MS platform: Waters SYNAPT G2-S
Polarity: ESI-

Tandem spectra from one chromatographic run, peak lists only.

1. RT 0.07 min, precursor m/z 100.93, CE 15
84.01 : 16
100.92 : 100
100.93 : 18
100.94 : 65

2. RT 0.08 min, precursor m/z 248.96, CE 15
81.03 : 47
95.95 : 47
126.27 : 66
126.64 : 83
133.36 : 46
141.03 : 63
148.05 : 46
150.03 : 73
181.03 : 25
181.05 : 58
188.26 : 47
211.04 : 51
232.40 : 27
234.12 : 100
237.55 : 29
239.45 : 27

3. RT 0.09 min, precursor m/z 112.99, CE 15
66.24 : 100
74.40 : 66

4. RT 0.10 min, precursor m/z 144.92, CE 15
83.93 : 15
85.00 : 13
99.93 : 100
101.07 : 25
101.92 : 26
108.28 : 33
116.93 : 14

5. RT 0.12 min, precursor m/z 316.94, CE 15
67.60 : 58
67.81 : 45
70.59 : 82
74.63 : 85
75.52 : 54
76.43 : 51
76.60 : 80
77.25 : 70
86.40 : 56
89.67 : 83
95.90 : 46
96.11 : 76
110.11 : 59
113.58 : 87
121.37 : 45
130.70 : 51
206.90 : 79
209.43 : 51
225.89 : 63
236.76 : 54
265.47 : 56
287.78 : 100

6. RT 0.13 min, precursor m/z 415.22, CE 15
63.84 : 3
74.58 : 3
93.11 : 3
112.98 : 18
127.36 : 3
129.02 : 3
152.99 : 5
216.89 : 6
228.50 : 3
242.11 : 4
245.54 : 12
251.82 : 9
261.22 : 4
262.23 : 6
267.06 : 4
279.23 : 100
279.77 : 4
280.23 : 5
280.23 : 27
298.60 : 5
397.11 : 3
415.22 : 5

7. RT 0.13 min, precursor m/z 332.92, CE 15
78.03 : 20
112.98 : 100
112.99 : 36
126.90 : 71
137.89 : 43
144.92 : 30
160.94 : 27
161.41 : 21
178.02 : 24
178.38 : 28
198.05 : 50
204.85 : 23
213.02 : 56
225.03 : 63
227.20 : 68
233.97 : 24
234.24 : 24
285.99 : 42

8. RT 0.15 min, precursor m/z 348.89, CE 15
84.99 : 55
96.96 : 27
97.10 : 50
100.93 : 26
100.94 : 68
112.99 : 88
116.93 : 42
116.99 : 41
129.01 : 61
137.31 : 41
149.06 : 59
179.99 : 27
188.26 : 25
215.09 : 28
223.08 : 42
228.06 : 36
246.00 : 33
255.14 : 59
301.69 : 48
305.07 : 41
306.08 : 100
346.31 : 52

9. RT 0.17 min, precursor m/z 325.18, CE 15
60.67 : 2
100.93 : 2
105.11 : 1
107.36 : 2
109.20 : 1
119.05 : 3
120.05 : 1
123.33 : 1
135.18 : 1
144.92 : 1
149.49 : 2
155.99 : 2
165.48 : 1
181.30 : 1
183.01 : 48
184.02 : 13
197.03 : 7
221.21 : 2
239.07 : 2
249.58 : 2
264.22 : 2
325.18 : 100

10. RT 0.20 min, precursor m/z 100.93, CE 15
55.49 : 100
57.77 : 38
100.93 : 62

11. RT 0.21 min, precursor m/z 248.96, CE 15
56.12 : 16
66.11 : 20
78.32 : 18
87.26 : 22
99.92 : 31
102.24 : 57
121.03 : 23
131.04 : 43
143.93 : 71
149.01 : 56
149.96 : 18
171.31 : 22
172.04 : 57
203.11 : 100
205.15 : 16
210.08 : 19
232.99 : 21

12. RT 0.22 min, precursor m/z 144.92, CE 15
99.92 : 96
100.93 : 100
102.05 : 26
112.26 : 34

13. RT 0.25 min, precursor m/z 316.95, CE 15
61.53 : 32
73.31 : 34
75.11 : 48
91.72 : 61
94.45 : 46
96.93 : 49
104.89 : 35
110.36 : 32
112.98 : 36
112.99 : 100
114.40 : 31
120.00 : 31
124.99 : 37
127.10 : 31
195.98 : 55
218.63 : 51
229.16 : 36
232.97 : 54
262.79 : 37
267.75 : 47
271.23 : 56
317.34 : 41

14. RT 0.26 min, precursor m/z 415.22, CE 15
96.97 : 4
112.99 : 17
127.01 : 3
147.01 : 8
153.00 : 4
181.02 : 3
198.63 : 4
214.56 : 4
215.06 : 10
219.01 : 4
279.23 : 100
280.23 : 33
280.24 : 11
281.25 : 10
281.25 : 4
282.25 : 3
347.24 : 5
354.07 : 4
380.35 : 3
403.80 : 5
412.14 : 4
415.22 : 32

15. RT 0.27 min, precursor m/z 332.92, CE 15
112.98 : 36
112.99 : 22
116.93 : 28
118.68 : 44
120.89 : 37
133.92 : 23
161.02 : 18
167.03 : 100
196.07 : 17
197.98 : 36
218.06 : 33
244.88 : 39
291.12 : 20
294.09 : 24

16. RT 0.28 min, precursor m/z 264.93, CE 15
93.34 : 19
95.00 : 20
99.93 : 70
106.02 : 34
112.99 : 100
118.11 : 23
183.86 : 63
199.85 : 32
215.73 : 38
264.97 : 24
265.12 : 49
265.14 : 87

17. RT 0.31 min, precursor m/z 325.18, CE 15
54.23 : 2
57.00 : 3
97.19 : 3
100.93 : 5
106.34 : 2
108.72 : 2
110.33 : 2
117.15 : 2
119.05 : 7
126.11 : 4
156.19 : 3
156.56 : 2
172.87 : 2
176.26 : 2
179.42 : 2
183.01 : 46
184.01 : 4
184.02 : 6
217.44 : 2
253.46 : 2
276.66 : 2
325.18 : 100

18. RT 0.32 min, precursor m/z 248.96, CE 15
62.71 : 100
69.40 : 64
79.02 : 45
87.42 : 43
94.35 : 66
100.93 : 34
116.93 : 34
127.04 : 57
141.69 : 100
156.56 : 54
168.99 : 80
175.12 : 45
181.05 : 59
192.09 : 36
203.44 : 32
217.60 : 39
220.95 : 34

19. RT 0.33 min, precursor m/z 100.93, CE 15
84.93 : 60
100.93 : 100

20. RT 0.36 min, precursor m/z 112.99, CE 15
58.11 : 54
65.37 : 41
75.98 : 39
99.92 : 100

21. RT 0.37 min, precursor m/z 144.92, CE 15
77.50 : 31
84.88 : 43
99.41 : 26
99.93 : 100
100.93 : 24
117.91 : 21
118.69 : 36
120.05 : 43
121.03 : 26
132.87 : 83

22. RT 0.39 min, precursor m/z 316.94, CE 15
50.78 : 36
52.59 : 46
56.88 : 61
64.66 : 39
67.60 : 69
69.12 : 44
71.05 : 60
88.55 : 46
88.65 : 56
92.72 : 39
95.65 : 36
100.43 : 70
106.43 : 37
112.62 : 62
147.46 : 40
194.20 : 41
202.03 : 49
202.38 : 43
216.03 : 100
218.84 : 54
276.98 : 50
315.07 : 44

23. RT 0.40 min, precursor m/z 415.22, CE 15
54.76 : 4
78.96 : 4
112.99 : 22
128.04 : 4
144.92 : 3
153.00 : 18
154.00 : 9
197.05 : 4
264.93 : 5
266.93 : 3
279.23 : 100
280.24 : 18
280.33 : 4
281.24 : 7
282.25 : 4
286.95 : 6
315.29 : 4
371.86 : 3
372.16 : 3
399.03 : 6
415.00 : 4
415.22 : 14

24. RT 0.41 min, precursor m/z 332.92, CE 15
92.11 : 28
94.41 : 26
96.58 : 34
103.97 : 46
104.13 : 28
116.93 : 52
156.04 : 18
207.94 : 29
213.01 : 21
214.08 : 21
217.80 : 100
221.27 : 36
247.04 : 26
253.04 : 22
253.98 : 20
262.66 : 42
269.14 : 19
302.80 : 39
313.40 : 19
314.00 : 68
314.84 : 27
333.11 : 26

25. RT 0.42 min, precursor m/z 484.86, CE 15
63.00 : 22
112.98 : 100
113.99 : 8
135.43 : 13
140.00 : 27
147.53 : 17
229.96 : 11
248.95 : 22
268.24 : 10
273.66 : 8
279.16 : 12
279.23 : 11
280.24 : 21
311.88 : 10
336.12 : 12
351.01 : 13
373.23 : 16
416.18 : 11
423.28 : 27
440.99 : 21

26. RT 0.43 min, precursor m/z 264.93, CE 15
59.77 : 29
79.96 : 42
98.96 : 77
99.93 : 100
112.99 : 44
133.99 : 40
145.69 : 29
145.80 : 29
154.96 : 46
159.10 : 31
165.03 : 52
165.98 : 71
166.95 : 52
166.99 : 37
168.15 : 31
184.86 : 56
251.58 : 83

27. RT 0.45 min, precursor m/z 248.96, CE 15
54.34 : 68
58.94 : 56
59.04 : 42
64.10 : 49
66.79 : 47
76.75 : 41
78.00 : 56
83.80 : 45
98.06 : 64
102.76 : 54
103.13 : 55
118.08 : 44
123.90 : 59
125.74 : 41
130.72 : 73
135.76 : 84
164.20 : 67
200.02 : 82
200.03 : 64
223.40 : 100
227.17 : 45
238.67 : 66

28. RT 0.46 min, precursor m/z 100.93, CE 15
84.75 : 8
93.63 : 10
100.93 : 100

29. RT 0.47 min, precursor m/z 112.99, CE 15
62.29 : 57
99.93 : 100

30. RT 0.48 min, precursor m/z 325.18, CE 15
59.80 : 3
80.00 : 3
100.93 : 12
116.93 : 2
119.05 : 4
120.97 : 3
131.07 : 3
136.94 : 2
171.01 : 3
183.01 : 62
183.11 : 3
184.02 : 14
185.00 : 7
197.03 : 4
201.06 : 2
242.27 : 3
262.99 : 3
276.55 : 3
281.12 : 3
293.93 : 4
302.30 : 2
325.18 : 100

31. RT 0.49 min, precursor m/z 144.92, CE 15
98.94 : 30
99.92 : 100
101.93 : 61
117.93 : 40
139.24 : 30
139.26 : 95

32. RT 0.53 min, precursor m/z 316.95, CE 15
59.54 : 32
63.74 : 58
69.64 : 70
86.42 : 30
99.32 : 33
112.98 : 90
112.99 : 100
113.75 : 48
121.61 : 33
129.59 : 30
183.77 : 36
197.81 : 35
199.67 : 36
199.69 : 76
206.96 : 43
213.10 : 35
216.05 : 39
217.98 : 39
279.09 : 42
282.45 : 33
293.22 : 47
299.82 : 49

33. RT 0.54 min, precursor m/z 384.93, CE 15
63.16 : 5
70.22 : 5
71.49 : 5
105.73 : 8
112.99 : 100
117.05 : 9
119.05 : 6
153.00 : 8
166.99 : 8
167.04 : 4
192.38 : 7
225.02 : 4
243.12 : 6
251.05 : 4
251.13 : 8
257.01 : 7
261.00 : 4
262.12 : 4
268.03 : 7
331.28 : 9
339.19 : 7
340.20 : 15

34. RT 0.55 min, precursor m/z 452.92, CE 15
74.25 : 3
101.06 : 3
112.99 : 100
113.05 : 4
117.00 : 2
138.39 : 2
142.92 : 4
166.24 : 3
176.07 : 4
180.97 : 16
181.05 : 3
181.97 : 3
190.99 : 4
228.76 : 4
248.96 : 12
249.03 : 4
249.96 : 4
250.96 : 3
282.88 : 4
364.09 : 5
434.03 : 2
453.28 : 4

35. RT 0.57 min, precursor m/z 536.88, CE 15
100.93 : 3
112.99 : 100
129.97 : 3
133.44 : 2
172.07 : 2
180.97 : 28
248.96 : 18
249.52 : 2
299.31 : 2
316.94 : 5
317.95 : 4
342.27 : 2
446.15 : 2

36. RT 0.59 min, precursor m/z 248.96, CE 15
50.10 : 54
50.65 : 48
50.73 : 57
75.75 : 85
80.74 : 72
87.69 : 67
90.23 : 77
92.40 : 47
100.57 : 50
101.26 : 64
112.98 : 52
117.71 : 53
126.56 : 85
133.17 : 55
133.51 : 68
148.17 : 55
171.07 : 48
171.08 : 61
179.54 : 47
221.89 : 81
231.44 : 49
245.54 : 100

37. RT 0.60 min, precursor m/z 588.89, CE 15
69.00 : 3
104.96 : 2
112.99 : 100
113.99 : 2
129.97 : 2
134.16 : 3
180.97 : 32
248.96 : 60
250.96 : 3
297.11 : 3
304.92 : 2
316.94 : 20
317.96 : 3
384.93 : 3
439.22 : 3
452.92 : 4

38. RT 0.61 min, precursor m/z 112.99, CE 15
74.68 : 100

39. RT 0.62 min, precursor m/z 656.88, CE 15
112.99 : 100
171.11 : 6
180.97 : 27
248.96 : 71
249.36 : 3
250.96 : 5
316.95 : 45
325.18 : 6
334.14 : 4
370.95 : 3
384.92 : 3
384.93 : 19
411.88 : 2
427.05 : 3
437.22 : 4
440.22 : 4
452.92 : 4
453.92 : 3
520.91 : 6
520.92 : 3
522.36 : 3
590.43 : 4

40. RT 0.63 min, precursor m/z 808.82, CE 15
112.99 : 91
129.98 : 4
180.97 : 28
224.44 : 7
248.96 : 100
280.86 : 3
316.94 : 42
318.95 : 3
340.57 : 4
384.93 : 26
385.93 : 4
388.35 : 4
452.92 : 18
465.12 : 5
520.90 : 5
520.91 : 7
536.87 : 9
566.88 : 3
588.89 : 4
588.90 : 4
656.86 : 4
694.50 : 5

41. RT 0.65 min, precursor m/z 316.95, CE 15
56.19 : 18
59.49 : 24
64.17 : 24
97.16 : 20
112.99 : 100
130.45 : 25
133.50 : 18
141.04 : 28
165.49 : 17
167.85 : 20
168.77 : 30
169.25 : 19
180.96 : 33
184.85 : 22
245.31 : 20
253.50 : 23
262.13 : 18
263.58 : 21
268.85 : 24
274.48 : 27
300.68 : 19
316.78 : 18

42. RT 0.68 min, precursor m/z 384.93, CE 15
58.04 : 28
69.03 : 28
71.01 : 40
93.01 : 100
97.95 : 37
127.09 : 28
167.03 : 41
169.04 : 43
179.06 : 50
183.06 : 35
190.97 : 28
207.97 : 46
210.03 : 34
233.00 : 30
246.19 : 35
251.13 : 84
297.87 : 37
298.01 : 62
320.00 : 28
326.16 : 38
339.20 : 48
374.96 : 58

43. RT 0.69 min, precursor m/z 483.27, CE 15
112.99 : 19
116.93 : 7
151.64 : 3
153.00 : 16
168.26 : 3
180.98 : 3
189.97 : 5
239.93 : 3
241.33 : 3
255.23 : 100
256.24 : 19
257.24 : 3
274.77 : 3
279.23 : 11
281.24 : 3
286.91 : 5
287.91 : 3
299.66 : 3
415.22 : 6
416.23 : 3
483.27 : 51
483.30 : 5

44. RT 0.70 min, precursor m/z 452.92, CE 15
112.98 : 100
113.99 : 19
162.89 : 35
165.03 : 24
189.97 : 20
206.90 : 34
243.28 : 25
251.66 : 19
252.91 : 27
273.10 : 41
274.88 : 25
276.03 : 20
283.99 : 23
293.32 : 19
300.50 : 24
322.10 : 20
348.33 : 20
409.23 : 57
410.24 : 21
411.14 : 22
453.14 : 19
453.28 : 37

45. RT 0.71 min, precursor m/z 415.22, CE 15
78.96 : 3
99.93 : 4
112.99 : 3
116.93 : 50
117.93 : 5
148.06 : 3
152.99 : 3
163.06 : 3
179.94 : 3
189.97 : 14
191.97 : 7
193.96 : 9
194.97 : 6
238.83 : 3
279.23 : 100
280.03 : 3
280.24 : 10
281.24 : 4
295.39 : 4
372.01 : 5
398.56 : 3
415.21 : 5

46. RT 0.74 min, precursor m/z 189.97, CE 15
54.78 : 18
63.15 : 16
64.75 : 12
69.53 : 30
71.63 : 11
81.36 : 64
81.40 : 35
81.54 : 41
81.58 : 43
81.77 : 9
83.21 : 9
100.93 : 9
123.28 : 9
126.01 : 60
128.01 : 29
128.01 : 26
142.82 : 9
156.78 : 12
176.83 : 19
188.15 : 26
189.97 : 100
189.98 : 67

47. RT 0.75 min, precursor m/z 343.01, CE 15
99.93 : 4
110.45 : 12
117.16 : 5
124.01 : 4
126.01 : 7
128.01 : 5
128.95 : 5
138.91 : 6
140.91 : 6
154.04 : 6
156.06 : 4
189.97 : 100
190.97 : 10
191.97 : 38
206.90 : 7
209.08 : 4
230.90 : 5
251.13 : 4
275.02 : 8
275.03 : 18
277.02 : 5
277.02 : 5

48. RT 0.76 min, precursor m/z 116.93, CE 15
58.06 : 10
88.78 : 6
99.93 : 44
101.31 : 13
114.89 : 11
116.93 : 100

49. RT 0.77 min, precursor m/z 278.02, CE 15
86.15 : 5
128.01 : 22
144.13 : 6
149.06 : 4
163.08 : 7
170.21 : 9
186.91 : 10
191.97 : 100
192.20 : 7
192.29 : 3
192.97 : 13
192.97 : 35
193.96 : 17
199.10 : 3
213.08 : 5
214.91 : 7
221.15 : 5
222.84 : 8
236.01 : 8
240.41 : 5
262.05 : 8
278.02 : 5

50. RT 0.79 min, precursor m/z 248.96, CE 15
55.96 : 54
57.55 : 55
62.70 : 55
67.34 : 69
72.13 : 56
73.74 : 56
78.92 : 63
79.05 : 73
85.47 : 69
92.83 : 100
94.34 : 95
96.96 : 57
107.30 : 63
111.46 : 56
112.72 : 63
114.06 : 74
141.02 : 56
148.84 : 56
175.23 : 60
213.43 : 72
220.51 : 58
234.08 : 61

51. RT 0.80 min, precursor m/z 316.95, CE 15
51.40 : 11
63.84 : 13
97.99 : 14
105.24 : 12
112.99 : 100
116.93 : 45
117.10 : 20
117.74 : 11
126.39 : 13
129.31 : 28
132.06 : 11
133.00 : 13
133.31 : 11
160.92 : 24
165.06 : 12
203.01 : 14
251.13 : 31
268.04 : 14
273.01 : 17
298.24 : 19
299.86 : 11
317.12 : 18

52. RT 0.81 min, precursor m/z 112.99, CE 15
63.79 : 20
71.34 : 100
99.93 : 45

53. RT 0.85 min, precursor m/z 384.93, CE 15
69.25 : 49
90.62 : 27
95.01 : 29
100.95 : 33
132.91 : 42
147.01 : 28
148.90 : 31
148.90 : 28
149.97 : 27
158.93 : 32
183.01 : 35
206.85 : 51
206.86 : 44
252.84 : 46
295.04 : 28
339.20 : 100
340.20 : 40
341.11 : 28
341.11 : 74
342.11 : 47
358.22 : 30
376.65 : 47

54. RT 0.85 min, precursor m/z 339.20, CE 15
101.95 : 3
102.93 : 66
102.95 : 15
104.93 : 11
116.88 : 3
118.87 : 3
118.89 : 8
119.05 : 3
120.89 : 10
146.92 : 11
146.94 : 6
148.92 : 6
162.88 : 11
164.88 : 3
178.86 : 4
183.01 : 56
184.01 : 6
185.01 : 3
190.93 : 3
216.99 : 3
329.33 : 3
339.20 : 100

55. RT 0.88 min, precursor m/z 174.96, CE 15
58.04 : 25
63.05 : 100
68.59 : 25
71.92 : 33
79.24 : 21
81.07 : 19
86.98 : 53
87.62 : 20
99.93 : 48
100.11 : 25
100.93 : 20
102.97 : 56
111.94 : 24
118.97 : 35
119.27 : 30
124.74 : 23
130.97 : 67
141.45 : 21
146.41 : 24
159.89 : 21
160.58 : 23
160.85 : 29

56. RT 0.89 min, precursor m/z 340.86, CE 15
102.93 : 100
102.95 : 26
103.94 : 6
104.93 : 38
105.93 : 8
116.88 : 10
118.90 : 44
122.89 : 8
131.91 : 7
142.97 : 7
146.92 : 18
148.90 : 15
162.86 : 7
162.88 : 21
164.88 : 9
166.88 : 9
183.01 : 11
184.01 : 24
216.99 : 8
224.92 : 8
236.84 : 10
341.19 : 11

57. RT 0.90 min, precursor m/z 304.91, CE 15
72.11 : 5
84.96 : 4
86.98 : 9
94.98 : 4
96.96 : 5
102.97 : 15
118.97 : 5
128.88 : 5
130.97 : 76
131.97 : 7
145.10 : 9
146.96 : 27
164.08 : 5
164.93 : 6
174.96 : 100
176.96 : 4
191.67 : 6
202.92 : 4
213.89 : 4
215.83 : 5
230.92 : 4
270.78 : 6

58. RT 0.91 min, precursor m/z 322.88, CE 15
51.74 : 9
86.98 : 24
102.93 : 35
102.95 : 7
102.97 : 8
104.93 : 9
118.97 : 12
127.88 : 7
130.88 : 7
130.93 : 15
130.97 : 40
145.94 : 9
146.96 : 24
169.86 : 14
171.88 : 11
174.96 : 100
183.01 : 59
183.41 : 9
197.03 : 14
234.89 : 14
252.86 : 10
261.22 : 8

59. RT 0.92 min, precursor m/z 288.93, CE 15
75.01 : 100
85.95 : 37
96.96 : 72
100.93 : 35
102.95 : 47
110.31 : 49
114.99 : 75
117.93 : 46
146.96 : 74
147.90 : 58
156.88 : 51
163.90 : 51
171.87 : 47
174.04 : 68
174.95 : 37
175.96 : 70
180.91 : 89
210.07 : 51
215.09 : 51
218.01 : 100
219.83 : 35
225.85 : 37

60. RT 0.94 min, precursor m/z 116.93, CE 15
53.74 : 22
61.41 : 31
62.09 : 23
64.21 : 31
65.89 : 31
66.03 : 58
69.46 : 25
76.58 : 92
79.45 : 24
83.94 : 60
85.79 : 25
85.96 : 26
85.97 : 58
98.43 : 30
99.93 : 83
100.93 : 29
103.49 : 40
106.89 : 32
110.52 : 31
112.08 : 28
113.50 : 29
116.93 : 100
